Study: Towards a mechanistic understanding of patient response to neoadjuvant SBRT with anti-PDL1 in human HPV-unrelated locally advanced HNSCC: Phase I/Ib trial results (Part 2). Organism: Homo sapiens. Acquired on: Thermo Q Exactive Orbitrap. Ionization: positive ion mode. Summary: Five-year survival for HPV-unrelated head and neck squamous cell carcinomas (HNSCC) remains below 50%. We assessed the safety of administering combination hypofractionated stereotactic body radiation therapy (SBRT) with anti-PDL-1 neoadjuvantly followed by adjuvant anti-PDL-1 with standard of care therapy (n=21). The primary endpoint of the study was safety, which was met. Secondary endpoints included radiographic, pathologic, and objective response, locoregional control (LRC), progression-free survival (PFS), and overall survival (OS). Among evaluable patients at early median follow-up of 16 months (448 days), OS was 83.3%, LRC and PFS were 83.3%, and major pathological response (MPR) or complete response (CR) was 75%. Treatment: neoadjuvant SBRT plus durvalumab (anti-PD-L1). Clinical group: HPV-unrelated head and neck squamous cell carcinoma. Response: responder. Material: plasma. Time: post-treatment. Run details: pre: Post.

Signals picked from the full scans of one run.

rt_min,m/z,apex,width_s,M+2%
1.96,160.996,1.5e5,7,-
1.96,343.285,1.1e5,4,-
1.96,689.558,9.9e4,6,-
1.96,401.264,8.8e4,2,-
1.96,113.517,7.3e4,6,-
1.96,197.164,4.1e4,3,-
1.96,114.516,3.9e4,2,-
1.96,83.123,3.5e4,3,-
1.96,123.117,1.7e4,3,-
1.97,701.558,3.0e5,9,-
1.97,807.571,2.4e5,6,30
1.97,788.612,2.0e5,9,-
1.97,186.131,1.9e5,5,-
1.97,302.304,1.5e5,1,-
1.97,731.604,1.4e5,7,-
1.97,729.589,1.4e5,6,-
1.97,732.553,9.2e4,10,-
1.97,813.682,8.8e4,10,-
1.97,352.290,7.3e4,3,-
1.97,769.591,5.9e4,3,-
1.97,785.651,5.6e4,6,-
1.97,227.200,5.5e4,3,-
1.97,794.604,5.5e4,5,-
1.97,151.111,5.1e4,3,-
1.97,135.117,5.0e4,1,-
1.97,446.237,4.5e4,2,-
1.97,342.277,4.2e4,3,-
1.97,772.583,3.8e4,7,-
1.97,764.521,3.8e4,8,-
1.97,799.667,3.8e4,3,-
1.97,329.316,3.6e4,2,-
1.97,744.552,2.7e4,4,-
1.97,391.283,2.7e4,3,-
1.97,769.557,2.5e4,5,-
1.97,241.106,1.0e5,2,-
1.97,524.248,2.7e4,1,-
1.98,343.295,3.0e5,2,-
1.98,214.180,1.1e5,2,-
1.98,227.164,7.2e4,1,-
1.98,300.289,5.1e4,1,-
1.98,820.490,4.1e4,5,-
1.98,750.540,2.7e4,2,-
1.99,372.310,2.0e5,1,-
1.99,480.344,1.8e5,2,-
1.99,524.369,1.6e5,2,-
1.99,423.288,8.6e4,1,-
1.99,763.593,5.2e4,5,-
1.99,510.354,5.2e4,3,-
1.99,125.096,4.6e4,1,-
1.99,834.598,4.5e4,7,-
1.99,209.153,4.3e4,1,-
1.99,99.080,3.0e4,2,-
1.99,268.263,2.3e4,3,-
1.99,546.353,2.3e4,2,-
1.99,284.330,2.1e4,2,-
1.99,277.127,2.6e4,2,-
1.99,792.589,1.7e4,6,-
2.00,258.279,1.4e5,2,-
2.00,352.224,5.6e4,2,-
2.00,398.326,5.4e4,1,-
2.00,91.006,5.0e4,1,-
2.00,331.247,3.2e4,2,-
2.02,424.341,2.3e5,1,-
2.02,256.299,6.6e4,2,-
2.02,272.258,4.8e4,1,-
2.02,548.370,4.0e4,3,-
2.02,298.346,2.9e4,2,-
2.02,250.177,2.9e4,2,-
2.02,211.169,2.2e4,2,-
2.02,136.022,2.0e4,3,-
2.02,726.560,1.5e4,7,-
2.02,145.024,1.0e4,6,-
2.02,718.594,8.8e3,3,-
2.03,228.195,3.1e5,2,-
2.03,440.276,6.9e4,2,-
2.03,113.071,1.2e4,2,-
2.03,740.521,9.6e3,7,-
2.04,744.588,1.5e4,3,-
2.04,837.617,1.0e4,6,-
2.04,526.263,7.8e4,1,-
2.04,463.231,3.8e4,2,-
2.04,233.110,1.7e4,1,-
2.04,154.990,1.0e4,3,-
2.04,765.525,1.0e4,5,-
2.04,794.568,8.2e3,3,-
2.04,733.613,6.6e3,5,-
2.05,400.341,2.0e5,1,-
2.05,332.330,9.5e4,2,-
2.05,450.320,6.3e4,2,-
2.05,402.357,4.2e4,1,-
2.05,378.240,3.6e4,2,-
2.05,333.334,3.6e4,1,-
2.05,271.241,3.5e4,1,-
2.05,432.310,3.4e4,1,-
2.05,830.566,9.0e3,4,-
2.05,184.069,8.9e3,4,-
2.05,426.357,2.8e5,2,-
2.05,279.093,1.4e5,1,-
2.05,283.237,2.1e4,2,-
2.05,828.550,2.0e4,7,-
2.05,414.299,1.7e4,2,-
2.05,770.566,1.2e4,1,-
2.05,540.365,1.1e4,2,-
2.05,750.541,1.0e4,5,-
2.05,796.582,8.8e3,5,-
2.05,299.182,7.8e3,5,-
2.07,251.127,8.6e4,2,-
2.07,209.117,3.6e4,1,-
2.07,616.175,1.4e4,7,-
2.09,225.196,2.3e4,2,-
2.09,326.377,1.6e4,2,-
2.09,194.154,1.1e4,3,-
2.09,241.227,9.2e3,2,-
2.10,158.154,2.4e5,2,-
2.10,209.153,8.9e4,2,-
2.10,340.357,7.0e4,5,-
2.10,366.372,6.0e4,3,-
2.10,371.326,4.5e4,2,-
2.10,284.330,2.8e4,2,-
2.10,746.567,5.8e3,3,-
2.11,460.268,3.3e4,2,-
2.11,217.104,4.9e3,3,-
2.11,415.210,2.2e5,2,-
2.11,432.237,1.7e5,2,-
2.11,437.192,6.4e4,2,-
2.11,286.143,6.4e4,2,-
2.12,140.082,1.4e5,2,-
2.12,113.071,4.3e4,2,-
2.12,144.933,1.1e4,6,-
2.12,773.587,5.7e3,2,-
2.12,746.602,4.4e3,2,-
2.13,145.019,9.7e3,3,-
2.16,212.200,7.9e4,2,-
2.16,145.024,1.2e4,4,-
2.16,848.519,1.1e4,5,-
2.16,830.564,1.0e4,3,-
2.16,868.489,9.9e3,3,-
2.18,129.958,1.9e4,5,-
2.18,428.372,1.9e4,3,-
2.18,360.362,9.5e3,6,-
2.22,144.941,1.7e4,9,-
2.23,104.959,7.0e4,7,-
2.23,704.577,5.7e4,2,-
2.23,281.164,4.3e4,2,-
2.23,357.277,2.9e4,1,-
2.23,144.930,2.3e4,9,-
2.23,430.389,1.3e4,3,-
2.23,789.616,1.3e4,3,-
2.23,86.096,1.2e4,7,-
2.24,145.126,2.7e4,9,-
2.24,144.933,2.2e4,4,-
2.24,846.500,1.4e4,8,-
2.24,131.956,1.3e4,8,-
2.24,845.492,1.2e4,6,-
2.24,136.112,1.0e4,10,-
2.24,732.553,6.8e3,3,-
2.24,795.573,6.0e3,2,-
2.25,429.372,4.4e4,3,-
2.25,848.517,8.8e3,7,-
2.25,327.213,8.5e3,4,-
2.26,226.011,9.6e3,4,-
2.26,304.299,9.3e3,6,-
2.26,145.021,2.0e4,7,-
2.26,253.227,1.7e4,4,-
2.26,824.503,1.6e4,4,-
2.28,171.943,5.4e4,14,-
2.28,104.959,6.7e4,8,-
2.28,106.957,2.8e4,8,-
2.28,844.489,2.4e4,13,-
2.28,139.988,2.2e4,8,-
2.28,145.030,2.0e4,1,-
2.28,247.166,1.2e4,5,-
2.28,756.550,1.2e4,6,-
2.28,332.331,1.1e4,6,-
2.28,147.128,1.1e4,4,-
2.28,813.682,1.1e4,7,-
2.28,794.566,9.4e3,8,-
2.28,354.284,7.3e3,3,-
2.29,74.060,1.3e4,4,-
2.29,123.971,8.3e3,4,-
2.29,81.045,1.4e5,1,-
2.29,84.081,1.4e5,1,-
2.29,113.071,1.3e5,1,-
2.29,97.076,3.3e4,1,-
2.29,132.003,1.5e4,23,-
2.30,105.042,2.0e5,8,-
2.30,173.941,2.5e4,14,-
2.30,131.956,1.8e4,6,-
2.30,811.666,1.3e4,6,-
2.30,794.602,1.0e4,7,-
2.30,102.947,7.4e3,3,-
2.31,131.962,4.3e4,11,-
2.31,145.033,2.0e4,11,-
2.31,526.291,1.9e4,2,-
2.31,129.957,3.3e4,10,-
2.31,186.008,3.2e4,3,-
2.33,144.837,2.0e4,11,-
2.33,102.128,8.5e4,9,-
2.33,144.838,2.6e4,3,-
2.33,133.960,2.4e4,15,-
2.33,145.127,1.9e4,7,-
2.33,145.023,1.7e4,6,-
2.34,805.554,2.6e4,3,-
2.34,705.584,7.4e3,2,-
2.36,144.924,1.3e4,3,-
2.36,145.037,9.9e3,3,-
2.36,772.583,9.4e3,14,-
2.37,304.299,1.4e4,4,-
2.37,726.559,1.1e4,6,-
2.38,804.550,4.8e4,12,-
2.38,809.587,3.7e4,3,-
2.38,788.611,3.3e4,4,-
2.38,144.934,1.6e4,3,-
2.38,785.650,7.4e3,4,-
2.38,123.971,7.0e3,3,-
2.38,768.587,5.4e3,2,-
2.39,832.581,2.5e4,3,-
2.39,230.247,1.3e4,10,-
2.39,478.292,8.6e3,2,-
2.39,81.045,1.1e5,2,-
2.39,113.071,7.4e4,2,-
2.39,524.274,7.9e3,3,-
2.39,125.071,5.0e3,2,-
2.40,502.292,2.4e4,3,-
2.40,144.941,1.2e4,6,-
2.41,352.357,2.7e4,3,-
2.41,144.838,1.9e4,4,-
2.41,144.925,6.4e3,4,-
2.43,327.249,1.6e4,2,-
2.45,80.948,7.8e4,8,-
2.45,88.067,6.9e3,2,-
2.45,84.057,1.2e4,5,-
2.45,90.072,3.5e3,3,-
2.46,132.035,1.3e4,4,-
2.46,525.373,9.6e3,8,-
2.46,831.569,9.1e3,8,-
2.46,771.572,5.8e3,3,-
2.46,862.510,5.6e3,4,-
2.46,503.295,5.2e3,2,-
2.47,312.325,9.9e3,2,-
2.47,65.019,4.1e3,8,-
2.49,782.059,7.1e3,5,-
2.49,795.066,5.1e3,5,-
2.49,764.521,3.1e3,3,-
2.49,804.550,5.2e4,11,-
2.49,478.292,4.7e4,5,-
2.49,542.323,2.7e4,5,-
2.49,104.107,1.8e4,4,-
2.49,500.273,1.1e4,5,-
2.49,837.617,7.6e3,12,-
2.49,796.580,7.1e3,10,-
2.49,564.304,6.6e3,5,-
2.49,111.522,6.4e3,4,-
2.49,139.915,6.1e3,8,-
2.49,123.941,4.6e3,2,-
2.50,90.976,3.8e4,26,-
2.50,90.507,5.3e3,10,-
2.50,510.354,4.3e3,5,-
2.52,81.045,7.1e4,3,-
2.52,113.071,6.7e4,5,-
2.52,95.060,2.7e4,2,-
2.52,85.084,8.0e3,25,-
2.52,120.055,6.8e3,4,-
2.52,110.071,6.8e3,3,-
2.52,158.964,5.9e3,9,-
2.52,144.941,5.7e3,8,-
2.52,140.068,4.4e3,9,-
2.52,127.086,3.5e3,6,-
2.52,501.277,2.7e3,5,-
2.53,785.587,6.2e4,11,-
2.53,762.590,3.8e4,11,-
2.53,524.370,3.2e4,11,-
2.53,145.031,9.5e3,2,-
2.53,835.602,9.4e3,9,-
2.53,144.933,9.0e3,2,-
2.53,546.351,7.7e3,6,-
2.53,769.558,7.1e3,6,-
2.53,794.060,6.5e3,5,-
2.53,770.566,6.4e3,10,-
2.53,130.159,6.3e3,4,-
2.53,258.279,5.5e3,10,-
2.53,528.307,4.8e3,3,-
2.53,106.950,4.6e3,5,-
2.53,256.299,4.5e3,6,-
2.53,146.929,4.0e3,4,-
2.53,226.951,3.3e3,11,-
2.53,91.504,3.2e3,13,-
2.53,858.596,2.9e3,6,-
2.53,174.957,9.4e3,37,-
2.53,730.591,6.1e3,4,-
2.53,110.020,5.4e3,2,-
2.54,654.330,1.7e4,2,-
2.54,796.074,5.4e3,7,-
2.54,84.044,4.5e3,4,-
2.54,522.354,4.1e3,11,-
2.54,796.616,4.0e3,7,-
2.54,768.551,4.0e3,8,-
2.54,770.601,3.8e3,5,-
2.54,107.070,2.8e3,4,-
2.54,766.534,2.5e3,3,-
2.56,305.302,2.2e3,5,-
2.57,104.107,1.9e4,3,-
2.57,548.300,5.1e3,2,-
2.57,122.924,3.6e3,4,-
2.57,221.870,2.1e3,8,-
2.58,468.307,1.3e4,5,-
2.58,84.057,1.0e4,3,-
2.58,469.311,6.8e3,5,-
2.58,132.035,5.8e3,5,-
2.58,113.017,5.3e3,10,-
2.58,807.067,4.4e3,5,-
2.58,824.552,3.9e3,4,-
2.58,490.289,3.8e3,5,-
2.58,182.022,3.1e3,21,-
2.58,793.052,2.5e3,10,-
2.58,282.278,2.5e3,5,-
2.58,85.067,1.8e3,6,-
2.59,781.554,5.0e4,20,-
2.59,836.614,9.9e3,4,-
2.59,496.338,9.2e3,8,-
2.59,796.524,9.2e3,4,-
2.59,795.607,7.2e3,3,-
2.59,763.594,6.5e3,11,-
2.59,838.508,5.7e3,7,-
2.59,568.339,5.5e3,4,-
2.59,144.943,5.3e3,6,-
2.59,856.580,4.6e3,8,-
2.59,123.941,4.2e3,3,-
2.59,177.044,4.0e3,4,-
2.59,118.122,4.0e3,7,-
2.59,840.519,3.9e3,4,-
2.59,733.612,2.9e3,6,-
2.59,129.066,2.4e3,12,-
2.60,732.550,6.0e3,3,-
2.60,790.571,4.1e3,7,-
2.60,770.602,3.5e3,25,-
2.60,125.000,2.3e3,3,-
2.60,86.060,1.4e3,4,-
2.61,112.018,2.8e4,14,-
2.61,102.074,1.1e4,15,-
2.61,346.009,4.3e3,8,-
2.62,84.057,1.1e4,3,-
2.62,644.493,8.8e3,3,-
2.62,262.179,4.7e3,9,-
2.62,111.092,4.6e3,10,-
2.62,802.535,3.3e3,9,-
2.62,336.325,3.2e3,4,-
2.62,510.355,2.7e3,10,-
2.62,835.663,2.5e3,4,-
2.62,107.070,2.4e3,3,-
2.62,81.045,5.9e4,2,-
2.62,600.467,7.2e3,2,-
2.62,112.519,3.0e3,8,-
2.63,556.441,8.9e3,3,-
2.65,512.415,1.7e4,2,-
2.65,132.035,5.6e3,4,-
2.65,781.052,3.8e3,8,-
2.65,199.015,2.3e3,19,-
2.65,216.922,2.2e3,12,-
2.65,106.001,1.8e3,9,-
2.66,324.326,3.3e5,3,2
2.66,81.045,9.0e4,2,-
2.66,140.082,6.2e4,4,-
2.66,113.071,5.4e4,2,-
2.66,468.389,2.0e4,2,-
2.66,518.323,1.9e4,8,-
2.66,540.305,4.1e3,8,-
2.66,352.320,4.1e3,4,-
2.66,792.587,4.0e3,11,-
2.66,157.988,3.7e3,34,-
2.66,346.308,3.0e3,2,-
2.66,118.050,2.9e3,5,-
2.66,136.062,1.8e3,5,-
2.66,252.174,1.7e3,17,-
2.66,70.048,1.3e3,7,-
2.67,424.362,1.4e4,4,-
2.67,429.318,1.2e4,4,-
2.67,385.292,1.1e4,2,-
2.67,363.310,6.0e3,3,-
2.68,336.310,1.7e4,2,-
2.68,380.336,1.6e4,3,-
2.68,341.266,1.6e4,2,-
2.68,731.605,1.5e4,20,-
2.68,186.981,1.2e4,48,-
2.68,830.566,8.0e3,6,-
2.68,838.509,6.5e3,6,-
2.68,773.588,5.0e3,9,-
2.68,689.558,4.7e3,11,-
2.68,808.075,4.1e3,10,-
2.68,771.069,4.1e3,4,-
2.68,717.589,3.5e3,13,-
2.68,753.588,3.3e3,10,-
2.68,816.587,3.2e3,15,-
2.68,228.232,3.0e3,3,-
2.68,144.934,2.9e3,4,-
2.68,360.362,2.8e3,6,-
2.68,727.568,2.7e3,22,-
2.68,454.163,2.7e3,6,-
2.68,890.538,2.5e3,4,-
2.68,733.556,2.3e3,5,-
